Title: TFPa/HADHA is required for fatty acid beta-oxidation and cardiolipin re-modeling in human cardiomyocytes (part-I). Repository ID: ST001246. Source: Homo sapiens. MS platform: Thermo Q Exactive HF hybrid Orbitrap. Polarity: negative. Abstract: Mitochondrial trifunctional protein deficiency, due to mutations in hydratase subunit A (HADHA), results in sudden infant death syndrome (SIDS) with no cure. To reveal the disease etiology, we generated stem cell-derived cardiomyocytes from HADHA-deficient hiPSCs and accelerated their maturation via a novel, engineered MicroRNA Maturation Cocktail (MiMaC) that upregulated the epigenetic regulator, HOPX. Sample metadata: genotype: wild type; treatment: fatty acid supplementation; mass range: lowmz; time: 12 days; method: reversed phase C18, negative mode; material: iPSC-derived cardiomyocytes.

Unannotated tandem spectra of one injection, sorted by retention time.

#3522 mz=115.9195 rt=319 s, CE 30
80.0557(17)
89.0132(70)
99.9250(24)
115.9195(100)

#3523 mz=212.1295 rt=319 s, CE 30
92.0493(24)
134.0268(5)
136.0425(19)
141.0004(24)
146.0965(41)
148.1122(100)
156.0115(17)

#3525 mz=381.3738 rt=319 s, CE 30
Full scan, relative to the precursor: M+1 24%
381.2588(1)
381.3739(100)

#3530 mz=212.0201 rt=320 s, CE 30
92.0493(32)
136.0427(24)
141.0004(34)
146.0965(51)
148.1121(100)
156.0114(23)

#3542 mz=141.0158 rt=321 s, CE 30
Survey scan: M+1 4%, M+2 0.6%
78.5890(42)
141.0195(100)

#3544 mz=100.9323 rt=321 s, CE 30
84.9533(1)
89.0349(1)
100.9324(100)

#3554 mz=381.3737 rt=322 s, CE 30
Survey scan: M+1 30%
214.1264(1)
217.5276(1)
381.3739(100)

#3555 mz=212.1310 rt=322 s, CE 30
92.0492(28)
136.0427(21)
141.0005(33)
146.0965(44)
148.1121(100)
156.0113(21)

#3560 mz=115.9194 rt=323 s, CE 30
89.0130(76)
99.9246(22)
115.9194(100)

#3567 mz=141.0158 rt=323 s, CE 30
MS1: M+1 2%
102.2765(20)
114.0090(24)
141.0198(100)

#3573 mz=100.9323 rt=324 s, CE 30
73.4846(2)
77.4380(2)
77.6078(2)
89.7355(2)
100.9324(100)

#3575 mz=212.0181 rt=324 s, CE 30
92.0493(32)
136.0428(22)
141.0004(30)
146.0965(48)
148.1122(100)
156.0113(21)

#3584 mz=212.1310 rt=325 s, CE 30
92.0494(28)
136.0426(23)
141.0005(32)
146.0965(49)
148.1122(100)
156.0115(22)

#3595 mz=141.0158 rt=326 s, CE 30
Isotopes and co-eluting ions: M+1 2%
81.5630(18)
86.2404(19)
95.1487(20)
114.0090(29)
141.0193(100)

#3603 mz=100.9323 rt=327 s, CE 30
72.4761(1)
87.5968(1)
93.4189(1)
94.7690(1)
100.9324(100)

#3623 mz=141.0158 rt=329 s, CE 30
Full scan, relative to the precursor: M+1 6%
82.9074(55)
115.9064(54)
131.8891(63)
141.0190(100)

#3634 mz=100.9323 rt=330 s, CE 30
97.5832(2)
100.9323(100)

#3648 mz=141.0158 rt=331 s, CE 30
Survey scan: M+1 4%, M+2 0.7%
89.8784(68)
109.0355(72)
114.0088(75)
141.0188(100)

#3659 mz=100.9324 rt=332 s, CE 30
99.9246(73)
100.9324(100)

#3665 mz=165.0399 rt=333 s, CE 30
74.9896(3)
149.0086(100)
165.0400(31)

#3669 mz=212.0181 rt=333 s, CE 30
92.0494(31)
134.0267(7)
136.0427(22)
141.0004(30)
146.0965(46)
148.1122(100)
156.0114(20)

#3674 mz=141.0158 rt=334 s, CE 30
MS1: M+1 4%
73.1058(84)
120.0543(78)
120.9994(100)

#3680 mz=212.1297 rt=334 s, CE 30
92.0493(30)
136.0427(24)
141.0004(32)
146.0964(46)
148.1121(100)
156.0114(22)

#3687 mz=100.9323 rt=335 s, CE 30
99.9246(75)
100.9324(100)

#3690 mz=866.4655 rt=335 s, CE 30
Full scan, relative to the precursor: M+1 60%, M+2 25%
78.9578(63)
99.9247(28)
114.9480(14)
115.9199(11)
141.9593(22)
152.9950(42)
178.8845(6)
179.8914(44)
180.8998(5)
181.9085(4)
196.0375(11)
196.8939(54)
205.9317(3)
237.9326(11)
261.9563(4)
282.9572(3)
283.2643(100)
303.2330(38)
311.2962(11)
419.2573(5)
431.1657(3)
463.1559(15)
481.1097(4)
483.1239(6)
502.1800(3)
504.1957(4)
522.1480(5)
546.2316(19)
779.5581(4)
806.4230(30)
848.4609(19)
866.4649(93)

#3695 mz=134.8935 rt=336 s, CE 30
131.9118(1)
134.8935(100)

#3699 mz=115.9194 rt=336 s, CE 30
89.0133(53)
99.9250(15)
115.9192(100)

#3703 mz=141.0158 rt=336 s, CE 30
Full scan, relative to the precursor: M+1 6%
100.1027(66)
100.6859(66)
141.0191(100)

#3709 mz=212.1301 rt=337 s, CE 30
92.0495(27)
134.0273(5)
136.0427(22)
141.0005(31)
146.0966(47)
148.1122(100)
156.0116(20)

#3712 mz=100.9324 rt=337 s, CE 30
97.9542(1)
100.9323(100)

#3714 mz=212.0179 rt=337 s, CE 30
92.0493(29)
134.0268(6)
136.0426(19)
141.0005(28)
146.0965(42)
148.1121(100)
156.0114(19)

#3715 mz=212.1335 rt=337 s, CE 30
92.0492(33)
134.0271(6)
136.0427(27)
141.0005(36)
146.0965(48)
148.1122(100)
156.0115(23)
212.1337(6)

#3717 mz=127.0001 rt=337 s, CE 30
116.0702(100)

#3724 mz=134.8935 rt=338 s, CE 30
99.9242(1)
134.8936(100)

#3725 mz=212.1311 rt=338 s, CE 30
92.0494(30)
136.0427(23)
141.0004(31)
146.0966(47)
148.1122(100)
156.0115(22)

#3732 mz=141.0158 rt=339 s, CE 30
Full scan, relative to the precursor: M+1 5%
77.7356(38)
135.5209(46)
138.1849(39)
141.0198(100)

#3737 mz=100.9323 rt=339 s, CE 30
99.9246(78)
100.9324(100)
101.0590(1)

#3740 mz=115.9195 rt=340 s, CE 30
89.0130(50)
99.9247(17)
115.9193(100)

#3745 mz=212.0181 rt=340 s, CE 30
92.0493(25)
136.0427(19)
141.0005(32)
146.0965(45)
148.1122(100)
156.0117(18)

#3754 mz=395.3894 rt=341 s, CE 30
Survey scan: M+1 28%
98.8525(1)
212.8812(2)
395.3895(100)
